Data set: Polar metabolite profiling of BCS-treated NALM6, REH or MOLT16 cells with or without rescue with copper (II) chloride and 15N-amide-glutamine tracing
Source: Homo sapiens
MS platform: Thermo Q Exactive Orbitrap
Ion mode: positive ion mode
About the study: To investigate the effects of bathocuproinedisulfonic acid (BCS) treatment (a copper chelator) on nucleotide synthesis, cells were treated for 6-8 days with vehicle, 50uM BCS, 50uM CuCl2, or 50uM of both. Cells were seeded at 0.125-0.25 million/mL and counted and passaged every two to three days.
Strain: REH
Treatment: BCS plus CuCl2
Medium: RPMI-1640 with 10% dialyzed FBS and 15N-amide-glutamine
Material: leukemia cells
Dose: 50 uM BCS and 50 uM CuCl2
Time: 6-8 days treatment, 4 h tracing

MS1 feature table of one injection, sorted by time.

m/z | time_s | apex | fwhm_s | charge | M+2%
205.191 | 475 | 7.2e4 | 31 | - | -
256.263 | 475 | 7.0e4 | 16 | - | -
163.133 | 477 | 1.1e5 | 186 | - | -
128.107 | 477 | 7.1e4 | 22 | - | -
147.029 | 478 | 6.4e5 | 24 | - | -
359.107 | 478 | 4.1e5 | 16 | - | -
426.123 | 478 | 8.8e4 | 18 | - | -
329.004 | 478 | 8.3e4 | 21 | - | -
130.159 | 478 | 7.8e4 | 16 | - | -
337.030 | 478 | 7.2e4 | 10 | - | -
788.610 | 478 | 6.8e4 | 15 | - | -
168.066 | 480 | 7.8e4 | 7 | - | -
364.097 | 481 | 5.8e5 | 6 | - | -
227.048 | 481 | 2.4e5 | 18 | - | -
346.086 | 481 | 1.8e5 | 16 | - | -
211.054 | 481 | 1.7e5 | 15 | - | -
290.098 | 481 | 1.3e5 | 12 | - | -
152.034 | 481 | 1.2e5 | 43 | - | -
261.107 | 483 | 8.1e5 | 16 | - | -
329.060 | 483 | 5.4e5 | 13 | - | -
348.091 | 483 | 3.3e5 | 16 | - | -
351.042 | 483 | 1.9e5 | 12 | - | -
370.073 | 483 | 1.2e5 | 13 | - | -
153.077 | 484 | 7.8e5 | 22 | - | -
166.109 | 484 | 4.9e5 | 24 | - | -
124.125 | 484 | 2.2e5 | 12 | - | -
96.068 | 484 | 8.7e4 | 16 | - | -
814.930 | 486 | 6.5e5 | 22 | - | -
418.960 | 486 | 6.1e5 | 6 | - | -
241.027 | 486 | 3.7e5 | 15 | - | -
195.077 | 486 | 3.2e5 | 12 | - | -
184.007 | 486 | 3.0e5 | 16 | - | -
179.082 | 486 | 2.2e5 | 21 | - | -
202.017 | 486 | 1.4e5 | 13 | - | -
200.002 | 486 | 1.3e5 | 7 | - | -
152.017 | 486 | 7.1e4 | 12 | - | -
122.081 | 489 | 8.7e5 | 7 | - | -
149.027 | 489 | 6.6e5 | 12 | - | -
327.102 | 489 | 6.0e5 | 6 | - | -
225.072 | 489 | 5.8e5 | 7 | - | -
230.065 | 489 | 5.6e5 | 6 | - | -
149.035 | 489 | 5.2e5 | 16 | - | -
204.064 | 489 | 4.7e5 | 6 | - | -
253.103 | 489 | 4.4e5 | 10 | - | -
347.107 | 489 | 3.7e5 | 21 | - | -
810.129 | 489 | 3.5e5 | 13 | - | -
216.050 | 489 | 3.4e5 | 6 | - | -
375.082 | 489 | 3.2e5 | 6 | - | -
280.114 | 489 | 2.9e5 | 7 | - | -
247.128 | 489 | 2.7e5 | 9 | - | -
186.053 | 489 | 2.7e5 | 7 | - | -
109.040 | 489 | 2.6e5 | 13 | - | -
307.039 | 489 | 2.4e5 | 6 | - | -
384.091 | 489 | 2.2e5 | 7 | - | -
123.041 | 489 | 1.9e5 | 18 | - | -
306.128 | 489 | 1.8e5 | 10 | - | -
135.080 | 489 | 1.8e5 | 12 | - | -
172.133 | 489 | 1.5e5 | 7 | - | -
150.027 | 489 | 1.3e5 | 18 | - | -
422.030 | 489 | 1.2e5 | 12 | - | -
251.185 | 489 | 1.1e5 | 58 | - | -
329.096 | 489 | 1.0e5 | 21 | - | -
209.049 | 489 | 1.0e5 | 7 | - | -
233.085 | 489 | 9.5e4 | 15 | - | -
420.317 | 489 | 8.5e4 | 12 | - | -
100.112 | 490 | 6.4e5 | 7 | - | -
209.077 | 490 | 3.7e5 | 7 | - | -
195.061 | 490 | 2.1e5 | 7 | - | -
119.090 | 490 | 8.8e4 | 7 | - | -
292.113 | 492 | 8.2e5 | 9 | - | -
354.082 | 492 | 8.0e5 | 12 | - | -
178.109 | 492 | 7.2e5 | 61 | - | -
111.092 | 492 | 5.2e5 | 10 | - | -
97.076 | 492 | 5.1e5 | 12 | - | -
132.102 | 492 | 4.9e5 | 10 | - | -
102.066 | 492 | 4.1e5 | 9 | - | -
73.076 | 492 | 4.1e5 | 9 | - | -
124.099 | 492 | 3.9e5 | 12 | - | -
202.109 | 492 | 3.9e5 | 65 | - | -
197.104 | 492 | 3.4e5 | 74 | - | -
89.071 | 492 | 3.3e5 | 28 | - | -
234.071 | 492 | 3.1e5 | 10 | - | -
382.077 | 492 | 2.9e5 | 18 | - | -
156.072 | 492 | 2.8e5 | 9 | - | -
158.093 | 492 | 2.0e5 | 15 | - | -
154.061 | 492 | 1.4e5 | 28 | - | -
246.097 | 492 | 7.5e4 | 13 | - | -
167.093 | 493 | 7.5e5 | 61 | - | -
124.082 | 493 | 6.9e5 | 9 | - | -
124.091 | 493 | 5.9e5 | 21 | - | -
124.093 | 493 | 2.7e5 | 40 | - | -
139.074 | 495 | 8.0e5 | 9 | - | -
85.040 | 495 | 7.7e5 | 9 | - | -
124.083 | 495 | 6.5e5 | 22 | - | -
99.055 | 495 | 6.3e5 | 7 | - | -
111.067 | 495 | 3.6e5 | 15 | - | -
114.066 | 495 | 3.6e5 | 33 | - | -
112.051 | 495 | 2.7e5 | 40 | - | -
96.056 | 495 | 1.5e5 | 13 | - | -
182.104 | 495 | 9.9e4 | 10 | - | -
71.060 | 495 | 9.8e4 | 10 | - | -
123.055 | 496 | 7.6e5 | 9 | - | -
123.079 | 496 | 7.1e5 | 15 | - | -
124.123 | 496 | 3.5e5 | 15 | - | -
97.064 | 496 | 2.9e5 | 13 | - | -
124.094 | 496 | 2.6e5 | 12 | - | -
145.100 | 496 | 1.7e5 | 23 | - | -
97.040 | 496 | 9.4e4 | 16 | - | -
235.092 | 497 | 8.6e5 | 22 | - | -
247.057 | 497 | 8.2e5 | 7 | - | -
160.061 | 497 | 7.9e5 | 13 | - | -
122.081 | 497 | 7.3e5 | 6 | - | -
214.071 | 497 | 7.1e5 | 9 | - | -
192.041 | 497 | 6.2e5 | 9 | - | -
143.045 | 497 | 5.0e5 | 7 | - | -
303.048 | 497 | 4.2e5 | 13 | - | -
326.087 | 497 | 4.1e5 | 15 | - | -
327.102 | 497 | 4.1e5 | 7 | - | -
472.109 | 497 | 3.9e5 | 10 | - | -
199.072 | 497 | 3.6e5 | 13 | - | -
295.112 | 497 | 3.4e5 | 13 | - | -
305.000 | 497 | 3.3e5 | 12 | - | -
252.107 | 497 | 3.2e5 | 26 | - | -
347.087 | 497 | 3.2e5 | 10 | - | -
186.076 | 497 | 2.9e5 | 13 | - | -
344.089 | 497 | 2.8e5 | 10 | - | -
169.061 | 497 | 2.7e5 | 19 | - | -
500.106 | 497 | 2.6e5 | 10 | - | -
192.039 | 497 | 2.2e5 | 25 | - | -
271.092 | 497 | 2.2e5 | 37 | - | -
135.081 | 497 | 2.1e5 | 15 | - | -
269.038 | 497 | 1.9e5 | 10 | - | -
177.088 | 497 | 1.8e5 | 16 | - | -
438.099 | 497 | 1.6e5 | 9 | - | -
300.993 | 497 | 1.5e5 | 9 | - | -
279.117 | 497 | 1.5e5 | 6 | - | -
150.128 | 497 | 1.5e5 | 40 | - | -
140.071 | 497 | 1.1e5 | 12 | - | -
325.091 | 497 | 1.0e5 | 7 | - | -
446.980 | 497 | 9.8e4 | 44 | - | -
188.092 | 497 | 9.8e4 | 10 | - | -
322.112 | 497 | 8.5e4 | 16 | - | -
180.087 | 499 | 7.8e5 | 7 | - | -
85.076 | 499 | 7.8e5 | 6 | - | -
84.044 | 499 | 7.2e5 | 6 | - | -
298.093 | 499 | 4.8e5 | 12 | - | -
331.043 | 499 | 4.8e5 | 13 | - | -
103.087 | 499 | 4.1e5 | 15 | - | -
262.102 | 499 | 3.9e5 | 22 | - | -
377.117 | 499 | 2.8e5 | 25 | - | -
344.993 | 499 | 1.8e5 | 12 | - | -
333.060 | 499 | 1.8e5 | 12 | - | -
151.050 | 499 | 1.7e5 | 24 | - | -
306.013 | 499 | 1.7e5 | 9 | - | -
125.035 | 499 | 1.3e5 | 12 | - | -
332.107 | 499 | 1.2e5 | 7 | - | -
135.055 | 499 | 9.5e4 | 38 | - | -
418.960 | 502 | 6.1e5 | 12 | - | -
434.934 | 502 | 2.1e5 | 12 | - | -
244.092 | 502 | 1.0e5 | 34 | - | -
319.123 | 503 | 3.3e5 | 18 | - | -
666.131 | 503 | 3.2e5 | 10 | - | -
181.061 | 503 | 2.1e5 | 28 | - | -
359.038 | 505 | 3.2e5 | 24 | - | -
430.090 | 508 | 4.6e5 | 19 | - | -
322.104 | 508 | 3.0e5 | 10 | - | -
358.053 | 508 | 2.4e5 | 13 | - | -
332.060 | 508 | 2.2e5 | 22 | - | -
417.113 | 508 | 2.1e5 | 38 | - | -
383.092 | 508 | 2.0e5 | 15 | - | -
454.118 | 508 | 2.0e5 | 26 | - | -
200.017 | 508 | 1.9e5 | 9 | - | -
212.165 | 508 | 1.8e5 | 28 | - | -
156.066 | 508 | 1.7e5 | 19 | - | -
299.086 | 508 | 1.7e5 | 29 | - | -
362.107 | 508 | 1.6e5 | 18 | - | -
373.122 | 508 | 1.4e5 | 19 | - | -
267.118 | 508 | 1.2e5 | 18 | - | -
84.044 | 509 | 8.2e5 | 16 | - | -
144.982 | 509 | 7.5e5 | 10 | - | -
261.071 | 509 | 7.5e5 | 16 | - | -
166.053 | 509 | 7.3e5 | 13 | - | -
246.060 | 509 | 7.0e5 | 12 | - | -
305.097 | 509 | 6.7e5 | 18 | - | -
246.000 | 509 | 6.2e5 | 15 | - | -
234.097 | 509 | 6.1e5 | 21 | - | -
100.112 | 509 | 5.9e5 | 34 | - | -
204.050 | 509 | 5.5e5 | 15 | - | -
291.051 | 509 | 5.5e5 | 12 | - | -
399.086 | 509 | 5.1e5 | 12 | - | -
216.087 | 509 | 5.0e5 | 22 | - | -
176.056 | 509 | 4.9e5 | 18 | - | -
333.092 | 509 | 4.5e5 | 7 | - | -
304.113 | 509 | 4.4e5 | 28 | - | -
223.092 | 509 | 4.2e5 | 18 | - | -
313.033 | 509 | 4.1e5 | 12 | - | -
140.034 | 509 | 4.0e5 | 18 | - | -
397.072 | 509 | 4.0e5 | 13 | - | -
315.080 | 509 | 3.8e5 | 21 | - | -
234.061 | 509 | 3.8e5 | 16 | - | -
336.072 | 509 | 3.7e5 | 16 | - | -
285.057 | 509 | 3.5e5 | 16 | - | -
433.090 | 509 | 3.5e5 | 21 | - | -
236.014 | 509 | 3.3e5 | 21 | - | -
174.076 | 509 | 3.3e5 | 25 | - | -
171.040 | 509 | 3.3e5 | 19 | - | -
463.119 | 509 | 3.3e5 | 12 | - | -
193.048 | 509 | 3.2e5 | 9 | - | -
290.086 | 509 | 3.2e5 | 18 | - | -
234.076 | 509 | 3.2e5 | 7 | - | -
201.051 | 509 | 3.1e5 | 13 | - | -
482.094 | 509 | 3.0e5 | 6 | - | -
280.102 | 509 | 3.0e5 | 21 | - | -
294.100 | 509 | 3.0e5 | 19 | - | -
381.053 | 509 | 3.0e5 | 13 | - | -
286.102 | 509 | 2.8e5 | 18 | - | -
147.040 | 509 | 2.8e5 | 10 | - | -
324.091 | 509 | 2.8e5 | 16 | - | -
319.112 | 509 | 2.7e5 | 16 | - | -
317.096 | 509 | 2.7e5 | 18 | - | -
160.024 | 509 | 2.7e5 | 16 | - | -
403.096 | 509 | 2.6e5 | 12 | - | -
264.089 | 509 | 2.6e5 | 13 | - | -
291.081 | 509 | 2.5e5 | 16 | - | -
302.097 | 509 | 2.4e5 | 15 | - | -
243.060 | 509 | 2.2e5 | 15 | - | -
284.097 | 509 | 2.2e5 | 12 | - | -
407.020 | 509 | 2.1e5 | 19 | - | -
191.039 | 509 | 2.0e5 | 22 | - | -
349.086 | 509 | 2.0e5 | 26 | - | -
72.044 | 509 | 2.0e5 | 28 | - | -
337.076 | 509 | 2.0e5 | 16 | - | -
149.071 | 509 | 2.0e5 | 55 | - | -
302.086 | 509 | 2.0e5 | 19 | - | -
332.096 | 509 | 2.0e5 | 15 | - | -
178.035 | 509 | 1.9e5 | 13 | - | -
290.098 | 509 | 1.9e5 | 22 | - | -
241.082 | 509 | 1.8e5 | 24 | - | -
289.102 | 509 | 1.8e5 | 22 | - | -
357.081 | 509 | 1.7e5 | 9 | - | -
249.060 | 509 | 1.6e5 | 12 | - | -
231.061 | 509 | 1.6e5 | 16 | - | -
264.107 | 509 | 1.6e5 | 27 | - | -
329.004 | 509 | 1.5e5 | 26 | - | -
339.102 | 509 | 1.5e5 | 21 | - | -
138.019 | 509 | 1.5e5 | 13 | - | -
219.057 | 509 | 1.4e5 | 15 | - | -
321.128 | 509 | 1.4e5 | 22 | - | -
358.123 | 509 | 1.4e5 | 25 | - | -
663.451 | 509 | 1.4e5 | 22 | - | -
215.055 | 509 | 1.3e5 | 32 | - | -
349.075 | 509 | 1.3e5 | 9 | - | -
329.096 | 509 | 1.2e5 | 10 | - | -
231.097 | 511 | 8.5e5 | 19 | - | -
228.195 | 511 | 7.9e5 | 26 | - | -
122.081 | 511 | 6.1e5 | 15 | - | -
128.034 | 511 | 5.5e5 | 16 | - | -
162.040 | 511 | 5.4e5 | 12 | - | -
172.061 | 511 | 4.7e5 | 19 | - | -
218.066 | 511 | 4.3e5 | 19 | - | -
308.077 | 511 | 4.3e5 | 12 | - | -
195.062 | 511 | 3.6e5 | 22 | - | -
320.096 | 511 | 3.2e5 | 16 | - | -
188.056 | 511 | 3.0e5 | 19 | - | -
213.087 | 511 | 2.6e5 | 40 | - | -
118.050 | 511 | 2.6e5 | 12 | - | -
146.981 | 511 | 2.5e5 | 10 | - | -
180.051 | 511 | 2.4e5 | 9 | - | -
270.060 | 511 | 2.3e5 | 13 | - | -
89.035 | 511 | 2.1e5 | 16 | - | -
380.117 | 511 | 2.0e5 | 15 | - | -
387.102 | 511 | 1.8e5 | 16 | - | -
85.028 | 511 | 1.8e5 | 21 | - | -
233.027 | 511 | 1.6e5 | 6 | - | -
222.061 | 511 | 1.6e5 | 22 | - | -
100.039 | 511 | 1.5e5 | 37 | - | -
256.045 | 512 | 8.1e5 | 26 | - | -
318.080 | 512 | 7.9e5 | 12 | - | -
288.070 | 512 | 7.7e5 | 13 | - | -
262.091 | 512 | 6.8e5 | 26 | - | -
346.056 | 512 | 6.1e5 | 7 | - | -
321.091 | 512 | 5.9e5 | 15 | - | -
144.066 | 512 | 5.3e5 | 21 | - | -
337.030 | 512 | 4.1e5 | 13 | - | -
158.045 | 512 | 4.0e5 | 21 | - | -
291.068 | 512 | 4.0e5 | 10 | - | -
368.038 | 512 | 3.7e5 | 10 | - | -
415.080 | 512 | 3.4e5 | 16 | - | -
273.071 | 512 | 3.2e5 | 18 | - | -
285.071 | 512 | 3.2e5 | 19 | - | -
335.107 | 512 | 3.0e5 | 15 | - | -
129.018 | 512 | 2.9e5 | 10 | - | -
386.048 | 512 | 2.9e5 | 12 | - | -
372.138 | 512 | 2.7e5 | 13 | - | -
308.096 | 512 | 2.7e5 | 19 | - | -
341.027 | 512 | 2.6e5 | 13 | - | -
378.102 | 512 | 2.4e5 | 16 | - | -
286.054 | 512 | 2.3e5 | 15 | - | -
229.042 | 512 | 2.1e5 | 10 | - | -
191.979 | 512 | 2.1e5 | 19 | - | -
271.042 | 512 | 2.1e5 | 16 | - | -
274.054 | 512 | 2.0e5 | 16 | - | -
290.055 | 512 | 1.8e5 | 9 | - | -
143.034 | 512 | 1.8e5 | 9 | - | -
245.112 | 512 | 1.8e5 | 25 | - | -
163.072 | 512 | 1.8e5 | 31 | - | -
291.118 | 512 | 1.8e5 | 24 | - | -
227.102 | 512 | 1.7e5 | 32 | - | -
211.071 | 512 | 1.6e5 | 28 | - | -
214.083 | 512 | 1.5e5 | 23 | - | -
330.081 | 512 | 1.4e5 | 15 | - | -
239.066 | 514 | 7.5e5 | 18 | - | -
244.190 | 514 | 7.5e5 | 25 | - | -
245.076 | 514 | 6.7e5 | 16 | - | -
364.067 | 514 | 6.2e5 | 9 | - | -
319.062 | 514 | 6.2e5 | 23 | - | -
260.076 | 514 | 6.1e5 | 15 | - | -
336.052 | 514 | 5.7e5 | 7 | - | -
446.052 | 514 | 5.3e5 | 7 | - | -
469.038 | 514 | 5.3e5 | 10 | - | -
306.081 | 514 | 5.2e5 | 13 | - | -
316.063 | 514 | 5.0e5 | 12 | - | -
227.066 | 514 | 5.0e5 | 16 | - | -
464.083 | 514 | 4.7e5 | 9 | - | -
184.024 | 514 | 4.6e5 | 10 | - | -
239.139 | 514 | 4.5e5 | 16 | - | -
289.053 | 514 | 4.4e5 | 12 | - | -
243.047 | 514 | 4.3e5 | 13 | - | -
265.102 | 514 | 4.3e5 | 12 | - | -
251.095 | 514 | 3.7e5 | 18 | - | -
357.072 | 514 | 3.2e5 | 10 | - | -
344.057 | 514 | 3.2e5 | 15 | - | -
144.029 | 514 | 3.0e5 | 13 | - | -
354.101 | 514 | 2.9e5 | 13 | - | -
345.041 | 514 | 2.8e5 | 13 | - | -
274.092 | 514 | 2.8e5 | 16 | - | -
499.056 | 514 | 2.7e5 | 10 | - | -
244.081 | 514 | 2.7e5 | 28 | - | -
401.213 | 514 | 2.6e5 | 18 | - | -
186.040 | 514 | 2.6e5 | 13 | - | -
154.050 | 514 | 2.5e5 | 28 | - | -
228.062 | 514 | 2.4e5 | 7 | - | -
248.016 | 514 | 2.4e5 | 13 | - | -
319.045 | 514 | 2.4e5 | 9 | - | -
256.263 | 514 | 2.4e5 | 19 | - | -
261.059 | 514 | 2.2e5 | 22 | - | -
363.083 | 514 | 2.2e5 | 7 | - | -
272.039 | 514 | 2.2e5 | 9 | - | -
242.065 | 514 | 2.2e5 | 19 | - | -
407.080 | 514 | 2.1e5 | 16 | - | -
387.032 | 514 | 2.0e5 | 6 | - | -
124.040 | 514 | 2.0e5 | 19 | - | -
345.091 | 514 | 2.0e5 | 18 | - | -
334.075 | 514 | 1.9e5 | 12 | - | -
373.103 | 514 | 1.8e5 | 7 | - | -
329.046 | 514 | 1.8e5 | 10 | - | -
167.034 | 514 | 1.8e5 | 10 | - | -
310.110 | 514 | 1.8e5 | 23 | - | -
563.109 | 514 | 1.7e5 | 9 | - | -
172.024 | 514 | 1.7e5 | 12 | - | -
343.043 | 514 | 1.6e5 | 7 | - | -
414.047 | 514 | 1.5e5 | 9 | - | -
365.117 | 514 | 1.3e5 | 23 | - | -
363.102 | 514 | 1.3e5 | 15 | - | -
168.066 | 514 | 1.3e5 | 22 | - | -
175.072 | 515 | 8.1e5 | 13 | - | -
340.045 | 515 | 6.9e5 | 9 | - | -
307.065 | 515 | 5.9e5 | 16 | - | -
369.022 | 515 | 5.4e5 | 7 | - | -
349.122 | 515 | 5.2e5 | 15 | - | -
204.044 | 515 | 5.0e5 | 22 | - | -
296.130 | 515 | 5.0e5 | 37 | 1 | -
258.060 | 515 | 4.8e5 | 13 | - | -
719.054 | 515 | 4.8e5 | 9 | - | -
347.057 | 515 | 4.5e5 | 13 | - | -
342.042 | 515 | 4.0e5 | 7 | - | -
444.055 | 515 | 3.9e5 | 7 | - | -
183.077 | 515 | 3.8e5 | 15 | - | -
147.077 | 515 | 3.6e5 | 19 | - | -
157.013 | 515 | 3.5e5 | 7 | - | -
448.049 | 515 | 3.3e5 | 9 | - | -
401.068 | 515 | 3.2e5 | 13 | - | -
203.056 | 515 | 3.2e5 | 21 | - | -
189.051 | 515 | 3.2e5 | 12 | - | -
301.052 | 515 | 3.2e5 | 15 | - | -
205.082 | 515 | 3.0e5 | 21 | - | -
352.086 | 515 | 2.8e5 | 13 | - | -
315.068 | 515 | 2.8e5 | 18 | - | -
126.055 | 515 | 2.8e5 | 13 | - | -
347.040 | 515 | 2.6e5 | 7 | - | -
179.041 | 515 | 2.6e5 | 6 | - | -
200.056 | 515 | 2.6e5 | 24 | - | -
297.068 | 515 | 2.6e5 | 10 | - | -
707.071 | 515 | 2.6e5 | 7 | - | -
501.053 | 515 | 2.5e5 | 7 | - | -
135.081 | 515 | 2.5e5 | 22 | - | -
207.061 | 515 | 2.5e5 | 15 | - | -
342.101 | 515 | 2.5e5 | 15 | - | -
285.093 | 515 | 2.4e5 | 31 | - | -
177.044 | 515 | 2.2e5 | 6 | - | -
